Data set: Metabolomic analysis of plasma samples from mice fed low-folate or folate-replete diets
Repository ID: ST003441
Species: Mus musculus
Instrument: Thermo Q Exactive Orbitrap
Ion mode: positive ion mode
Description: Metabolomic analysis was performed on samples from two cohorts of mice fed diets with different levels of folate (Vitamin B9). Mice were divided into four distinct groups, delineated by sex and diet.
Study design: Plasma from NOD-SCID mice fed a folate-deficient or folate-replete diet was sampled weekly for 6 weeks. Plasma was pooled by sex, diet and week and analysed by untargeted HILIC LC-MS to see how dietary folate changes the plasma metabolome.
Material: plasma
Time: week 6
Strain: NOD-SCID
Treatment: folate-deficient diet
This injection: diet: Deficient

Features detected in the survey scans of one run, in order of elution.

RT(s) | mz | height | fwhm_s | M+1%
180 | 87.511 | 1.6e5 | 12 | -
180 | 424.095 | 1.6e5 | 15 | -
180 | 314.180 | 1.5e5 | 21 | -
180 | 800.615 | 1.4e5 | 53 | -
180 | 224.056 | 1.3e5 | 26 | -
180 | 273.085 | 1.3e5 | 18 | -
181 | 124.052 | 8.7e5 | 11 | -
181 | 829.085 | 4.4e5 | 41 | -
181 | 835.075 | 3.0e5 | 30 | 68
181 | 153.091 | 2.3e5 | 30 | -
181 | 170.081 | 1.4e5 | 13 | -
181 | 244.227 | 1.4e5 | 43 | -
181 | 211.169 | 1.3e5 | 106 | -
181 | 136.087 | 9.4e4 | 18 | -
182 | 123.050 | 8.2e5 | 10 | -
182 | 123.051 | 6.1e5 | 10 | -
182 | 192.069 | 5.8e5 | 18 | -
182 | 403.116 | 5.2e5 | 19 | -
182 | 123.019 | 5.0e5 | 12 | -
182 | 123.049 | 3.3e5 | 11 | -
182 | 102.091 | 3.0e5 | 8 | -
182 | 177.066 | 2.7e5 | 11 | -
182 | 264.123 | 2.3e5 | 19 | -
182 | 105.034 | 1.8e5 | 19 | -
182 | 455.179 | 1.4e5 | 11 | -
182 | 621.313 | 1.3e5 | 19 | -
182 | 123.066 | 1.2e5 | 8 | -
182 | 228.123 | 1.2e5 | 12 | -
182 | 157.097 | 9.2e4 | 38 | -
184 | 136.039 | 1.2e6 | 12 | -
184 | 123.060 | 8.2e5 | 8 | -
184 | 144.066 | 7.1e5 | 25 | -
184 | 136.022 | 2.7e5 | 155 | -
184 | 364.197 | 2.4e5 | 10 | -
184 | 829.418 | 2.2e5 | 20 | -
184 | 370.355 | 2.1e5 | 97 | -
184 | 229.119 | 1.6e5 | 49 | -
184 | 98.060 | 1.2e5 | 32 | -
184 | 445.165 | 1.2e5 | 72 | -
184 | 183.102 | 1.1e5 | 10 | -
184 | 227.139 | 1.0e5 | 41 | -
184 | 215.103 | 9.5e4 | 83 | -
185 | 433.126 | 1.0e6 | 30 | 22
185 | 135.097 | 3.7e5 | 17 | -
185 | 277.118 | 3.6e5 | 20 | -
185 | 176.118 | 1.9e5 | 13 | -
185 | 135.055 | 1.9e5 | 17 | -
185 | 128.954 | 1.8e5 | 66 | -
185 | 285.063 | 1.2e5 | 7 | -
185 | 283.165 | 1.1e5 | 15 | -
185 | 137.071 | 1.1e5 | 11 | -
185 | 733.556 | 1.1e5 | 17 | -
185 | 259.165 | 1.0e5 | 11 | -
186 | 95.060 | 1.0e6 | 63 | -
186 | 141.010 | 6.2e5 | 27 | -
186 | 150.058 | 4.7e5 | 13 | -
186 | 220.108 | 2.3e5 | 13 | -
186 | 167.107 | 2.2e5 | 12 | -
186 | 200.084 | 2.1e5 | 17 | -
186 | 162.055 | 1.7e5 | 14 | -
186 | 184.097 | 1.7e5 | 31 | -
186 | 166.144 | 1.1e5 | 105 | -
187 | 201.102 | 1.3e6 | 15 | -
187 | 188.071 | 1.3e6 | 15 | 12
187 | 280.154 | 8.0e5 | 19 | 15
187 | 229.097 | 7.0e5 | 15 | -
187 | 86.060 | 6.6e5 | 20 | -
187 | 159.092 | 6.2e5 | 17 | -
187 | 205.097 | 6.1e5 | 17 | -
187 | 142.123 | 5.9e5 | 27 | -
187 | 188.128 | 3.6e5 | 31 | -
187 | 212.084 | 3.4e5 | 25 | -
187 | 138.055 | 2.5e5 | 32 | -
187 | 235.081 | 2.4e5 | 82 | -
187 | 158.060 | 1.9e5 | 18 | -
187 | 167.093 | 1.7e5 | 12 | -
187 | 369.152 | 1.7e5 | 15 | -
187 | 155.070 | 1.6e5 | 35 | -
187 | 261.121 | 1.4e5 | 56 | -
187 | 132.081 | 1.3e5 | 10 | -
187 | 152.107 | 1.3e5 | 25 | -
187 | 689.557 | 1.2e5 | 14 | -
187 | 240.179 | 1.1e5 | 7 | -
187 | 140.071 | 1.1e5 | 67 | -
187 | 135.081 | 1.1e5 | 32 | -
188 | 157.170 | 3.1e5 | 40 | -
188 | 225.110 | 1.4e5 | 11 | -
188 | 225.123 | 1.0e5 | 18 | -
190 | 233.113 | 4.1e5 | 56 | -
190 | 140.034 | 3.5e5 | 15 | -
190 | 269.090 | 3.3e5 | 15 | -
190 | 143.007 | 1.9e5 | 36 | -
190 | 192.131 | 1.4e5 | 171 | -
190 | 174.084 | 1.3e5 | 33 | -
190 | 86.951 | 1.3e5 | 32 | -
190 | 187.087 | 1.1e5 | 7 | -
191 | 202.050 | 5.9e5 | 13 | -
191 | 192.087 | 4.7e5 | 12 | -
191 | 157.052 | 2.3e5 | 14 | -
191 | 126.055 | 2.1e5 | 27 | -
191 | 136.062 | 2.0e5 | 18 | -
191 | 237.911 | 1.8e5 | 39 | -
191 | 210.111 | 1.2e5 | 23 | -
191 | 179.104 | 1.2e5 | 7 | -
191 | 526.378 | 1.1e5 | 20 | -
192 | 250.093 | 1.1e6 | 14 | 12
192 | 239.175 | 6.2e5 | 23 | -
192 | 228.232 | 3.9e5 | 38 | 23
192 | 242.223 | 1.8e5 | 48 | -
192 | 304.899 | 9.5e4 | 6 | -
193 | 835.744 | 3.6e5 | 15 | -
193 | 174.055 | 2.4e5 | 13 | -
193 | 272.186 | 1.9e5 | 36 | -
193 | 112.076 | 1.3e5 | 24 | -
193 | 153.055 | 1.3e5 | 17 | -
193 | 249.185 | 1.2e5 | 31 | -
193 | 230.101 | 1.2e5 | 8 | -
193 | 837.614 | 1.0e5 | 25 | -
194 | 203.058 | 2.2e5 | 17 | -
194 | 212.015 | 1.4e5 | 44 | -
194 | 100.112 | 9.1e4 | 8 | -
195 | 124.112 | 3.2e5 | 27 | -
195 | 105.954 | 1.6e5 | 106 | -
195 | 232.118 | 1.5e5 | 33 | -
195 | 190.086 | 1.2e5 | 12 | -
195 | 272.068 | 9.3e4 | 24 | -
197 | 128.071 | 1.1e6 | 27 | -
197 | 104.071 | 7.2e5 | 119 | -
197 | 103.955 | 3.8e5 | 162 | -
197 | 212.106 | 2.8e5 | 12 | -
197 | 125.096 | 2.0e5 | 29 | -
197 | 123.964 | 1.7e5 | 69 | -
197 | 84.508 | 1.6e5 | 8 | -
197 | 191.092 | 1.5e5 | 29 | -
197 | 269.150 | 1.3e5 | 36 | -
197 | 933.457 | 1.1e5 | 43 | -
197 | 242.102 | 1.0e5 | 8 | -
198 | 213.073 | 4.6e5 | 25 | -
198 | 184.170 | 2.1e5 | 35 | -
198 | 244.154 | 1.7e5 | 30 | -
198 | 212.109 | 1.5e5 | 27 | -
198 | 228.123 | 1.0e5 | 74 | -
198 | 270.154 | 1.0e5 | 8 | -
198 | 82.065 | 9.1e4 | 17 | -
199 | 452.737 | 3.0e5 | 62 | -
199 | 253.128 | 2.4e5 | 32 | -
199 | 263.139 | 1.5e5 | 44 | -
199 | 202.176 | 1.5e5 | 10 | -
199 | 212.053 | 1.3e5 | 19 | -
199 | 183.102 | 9.7e4 | 12 | -
199 | 273.144 | 9.4e4 | 20 | -
199 | 148.043 | 8.9e4 | 10 | -
200 | 270.315 | 7.2e5 | 69 | -
200 | 85.076 | 6.7e5 | 7 | -
200 | 250.051 | 6.5e5 | 80 | -
200 | 212.179 | 1.1e5 | 19 | -
201 | 146.081 | 7.7e5 | 23 | -
201 | 167.082 | 6.1e5 | 20 | -
201 | 135.107 | 3.2e5 | 19 | -
201 | 140.082 | 2.8e5 | 24 | -
201 | 149.071 | 2.7e5 | 21 | -
201 | 251.047 | 1.1e5 | 27 | -
201 | 282.191 | 1.1e5 | 20 | -
201 | 193.159 | 9.9e4 | 21 | -
201 | 815.632 | 9.1e4 | 16 | -
201 | 176.092 | 9.1e4 | 15 | -
203 | 76.039 | 3.6e5 | 21 | -
203 | 119.086 | 1.1e5 | 20 | -
203 | 226.107 | 1.0e5 | 82 | -
203 | 98.984 | 1.0e5 | 39 | -
203 | 243.149 | 9.3e4 | 29 | -
203 | 216.102 | 8.9e4 | 17 | -
204 | 204.066 | 1.7e5 | 19 | -
204 | 214.107 | 1.1e5 | 43 | -
205 | 271.319 | 1.6e5 | 68 | -
205 | 148.060 | 1.3e5 | 24 | -
205 | 137.071 | 1.0e5 | 31 | -
206 | 185.092 | 1.1e6 | 22 | -
206 | 242.284 | 2.0e5 | 48 | -
206 | 248.029 | 1.6e5 | 16 | -
206 | 233.103 | 9.3e4 | 11 | -
207 | 190.071 | 2.7e5 | 23 | -
207 | 269.095 | 1.9e5 | 19 | -
207 | 211.108 | 1.1e5 | 20 | -
207 | 904.589 | 9.8e4 | 71 | -
209 | 195.077 | 1.2e6 | 14 | 10
209 | 209.129 | 1.8e5 | 39 | -
209 | 836.412 | 1.0e5 | 12 | -
209 | 846.752 | 9.1e4 | 10 | -
210 | 85.076 | 4.8e5 | 8 | -
210 | 103.087 | 1.6e5 | 14 | -
210 | 252.079 | 9.8e4 | 19 | -
211 | 88.076 | 1.3e6 | 119 | -
211 | 233.092 | 7.4e5 | 20 | 14
211 | 127.039 | 6.5e5 | 18 | -
211 | 212.101 | 6.4e5 | 13 | -
211 | 211.144 | 3.2e5 | 22 | -
211 | 234.085 | 2.9e5 | 18 | -
211 | 285.084 | 2.0e5 | 24 | -
211 | 279.134 | 1.5e5 | 54 | -
